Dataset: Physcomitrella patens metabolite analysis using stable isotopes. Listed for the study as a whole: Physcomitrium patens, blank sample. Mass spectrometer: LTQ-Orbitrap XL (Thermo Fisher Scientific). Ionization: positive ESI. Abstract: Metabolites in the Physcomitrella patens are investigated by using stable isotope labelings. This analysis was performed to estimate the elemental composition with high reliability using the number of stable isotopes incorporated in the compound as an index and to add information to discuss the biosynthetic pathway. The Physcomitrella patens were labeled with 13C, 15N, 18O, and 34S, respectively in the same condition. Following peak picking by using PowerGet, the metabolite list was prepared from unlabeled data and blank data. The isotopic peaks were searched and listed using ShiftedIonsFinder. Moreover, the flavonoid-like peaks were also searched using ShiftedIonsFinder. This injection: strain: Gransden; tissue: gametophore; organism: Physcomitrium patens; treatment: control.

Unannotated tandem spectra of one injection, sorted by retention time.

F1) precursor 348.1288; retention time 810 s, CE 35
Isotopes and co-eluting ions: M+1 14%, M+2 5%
168.9893 <100%>, 151.0974 <25%>, 123.1413 <20%>, 180.0586 <11%>, 186.0090 <10%>, 330.1791 <7%>, 330.8143 <6%>, 235.1469 <2%>, 338.9009 <2%>, 294.7021 <2%>, 306.7519 <1%>, 258.9002 <1%>, 283.2977 <1%>, 277.1147 <1%>, 275.8765 <1%>

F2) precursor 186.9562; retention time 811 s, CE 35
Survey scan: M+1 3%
145.9824 <100%>, 115.0398 <29%>, 142.9863 <28%>, 125.0856 <26%>, 97.0479 <16%>, 129.0330 <11%>, 163.9749 <10%>, 140.0992 <9%>, 169.0812 <7%>, 141.0803 <6%>, 178.1418 <4%>, 168.2177 <3%>, 127.0813 <2%>, 171.9905 <1%>, 136.0085 <1%>, 99.1067 <1%>, 159.0844 <1%>, 151.1680 <1%>

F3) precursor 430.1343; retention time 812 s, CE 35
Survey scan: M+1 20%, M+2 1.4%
182.0787 <100%>, 412.1090 <41%>, 165.0495 <25%>, 394.1296 <18%>, 384.1143 <14%>, 224.1557 <14%>, 136.0991 <8%>, 368.1977 <7%>, 350.1506 <6%>, 344.0792 <6%>, 147.1022 <5%>, 267.1201 <5%>, 271.9660 <4%>, 166.1151 <4%>, 326.2275 <2%>, 376.1507 <2%>, 332.0944 <2%>, 178.1336 <2%>, 123.0864 <2%>, 386.1128 <2%>, 268.1814 <1%>, 366.2716 <1%>

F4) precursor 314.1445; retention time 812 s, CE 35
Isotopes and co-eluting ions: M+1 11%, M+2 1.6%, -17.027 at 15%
296.7462 <100%>, 135.0872 <36%>, 295.9857 <25%>, 294.9659 <4%>, 272.8723 <4%>, 286.2007 <2%>, 180.1419 <2%>, 279.2411 <1%>, 268.1312 <1%>

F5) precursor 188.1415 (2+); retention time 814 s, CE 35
107.1087 <100%>, 210.1984 <78%>, 302.2180 <71%>, 232.1890 <49%>, 145.9865 <39%>, 316.2894 <38%>, 126.2349 <35%>, 317.2666 <29%>, 59.1489 <27%>, 58.1758 <25%>, 179.7614 <22%>, 217.1655 <21%>, 303.3527 <16%>, 60.2798 <15%>, 158.7508 <15%>, 114.9744 <12%>, 124.9982 <12%>, 304.2607 <11%>, 108.1936 <9%>, 142.9725 <9%>, 211.1465 <9%>, 233.1698 <8%>, 97.0346 <8%>, 318.2034 <8%>, 218.2338 <5%>, 260.1759 <4%>, 146.9877 <4%>, 141.1637 <4%>

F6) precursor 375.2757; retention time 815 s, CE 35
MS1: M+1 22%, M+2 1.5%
316.2330 <100%>, 260.1798 <41%>, 288.2564 <15%>, 232.2796 <1%>

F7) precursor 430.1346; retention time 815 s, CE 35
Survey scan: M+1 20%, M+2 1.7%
182.0608 <100%>, 412.0669 <43%>, 165.0595 <25%>, 394.1036 <22%>, 384.1817 <15%>, 224.1612 <14%>, 267.0981 <12%>, 136.1211 <10%>, 344.1836 <8%>, 368.1296 <6%>, 350.1026 <6%>, 147.1514 <6%>, 272.1393 <5%>, 166.1489 <4%>, 268.1344 <3%>, 332.2516 <3%>, 376.1441 <3%>, 123.0787 <2%>, 326.0900 <2%>, 366.1648 <2%>, 386.3672 <2%>, 308.1790 <2%>, 178.2158 <2%>, 340.0098 <2%>, 250.0821 <2%>, 413.1280 <1%>, 342.1473 <1%>

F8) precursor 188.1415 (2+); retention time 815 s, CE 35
107.0998 <100%>, 210.2243 <79%>, 302.2010 <77%>, 232.1658 <45%>, 126.1367 <36%>, 316.2113 <33%>, 317.2016 <30%>, 59.1663 <25%>, 58.1671 <23%>, 217.1977 <21%>, 60.1683 <15%>, 303.2702 <15%>, 304.2841 <10%>, 318.2531 <9%>, 108.0984 <8%>, 211.2793 <7%>, 179.7035 <7%>, 233.2581 <7%>, 218.2418 <6%>, 158.7818 <5%>, 234.2207 <5%>, 72.2030 <3%>, 260.2679 <3%>, 127.1867 <3%>, 193.2703 <2%>, 305.2878 <1%>, 261.1717 <1%>, 136.1246 <1%>

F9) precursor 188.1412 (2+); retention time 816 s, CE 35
107.0814 <100%>, 302.1832 <77%>, 210.1851 <71%>, 232.1621 <47%>, 126.1976 <37%>, 316.1896 <35%>, 317.1565 <27%>, 59.1836 <25%>, 58.1962 <24%>, 217.1054 <18%>, 303.2123 <14%>, 60.1693 <11%>, 304.2901 <11%>, 108.1202 <10%>, 211.2032 <9%>, 318.1034 <8%>, 233.1556 <8%>, 145.9282 <5%>, 218.2393 <5%>, 260.2649 <5%>, 158.6991 <4%>, 234.3467 <4%>, 127.2518 <4%>, 72.2839 <3%>, 179.8141 <2%>, 135.3144 <2%>, 141.4178 <2%>, 193.2901 <2%>

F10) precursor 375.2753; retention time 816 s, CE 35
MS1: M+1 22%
316.2136 <100%>, 260.1581 <42%>, 288.2515 <15%>, 232.2751 <1%>

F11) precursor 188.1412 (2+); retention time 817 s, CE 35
107.1191 <100%>, 210.2146 <66%>, 302.2327 <64%>, 232.1509 <47%>, 316.3031 <35%>, 126.1583 <32%>, 317.1991 <26%>, 58.1920 <25%>, 59.2098 <24%>, 217.1386 <20%>, 303.2460 <14%>, 211.1579 <11%>, 60.2864 <11%>, 318.1895 <10%>, 304.2980 <7%>, 108.1270 <7%>, 218.2006 <6%>, 233.2834 <6%>, 260.1128 <5%>, 179.7402 <4%>, 72.1782 <3%>, 158.9128 <2%>, 136.2404 <2%>, 127.2061 <2%>, 234.1554 <2%>, 193.3058 <1%>, 141.3313 <1%>

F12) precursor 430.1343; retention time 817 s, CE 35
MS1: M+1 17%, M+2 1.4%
182.0810 <100%>, 412.0546 <40%>, 165.0912 <23%>, 394.1554 <22%>, 267.1375 <16%>, 384.2214 <16%>, 224.1562 <13%>, 344.1255 <8%>, 268.1893 <7%>, 136.1699 <7%>, 368.1635 <7%>, 147.1039 <6%>, 350.1945 <5%>, 272.1471 <5%>, 166.1342 <4%>, 386.3640 <4%>, 290.0916 <2%>, 376.2418 <2%>, 340.0158 <2%>, 332.2462 <2%>, 342.1965 <1%>, 250.1419 <1%>, 366.1535 <1%>, 300.2521 <1%>, 231.2579 <1%>
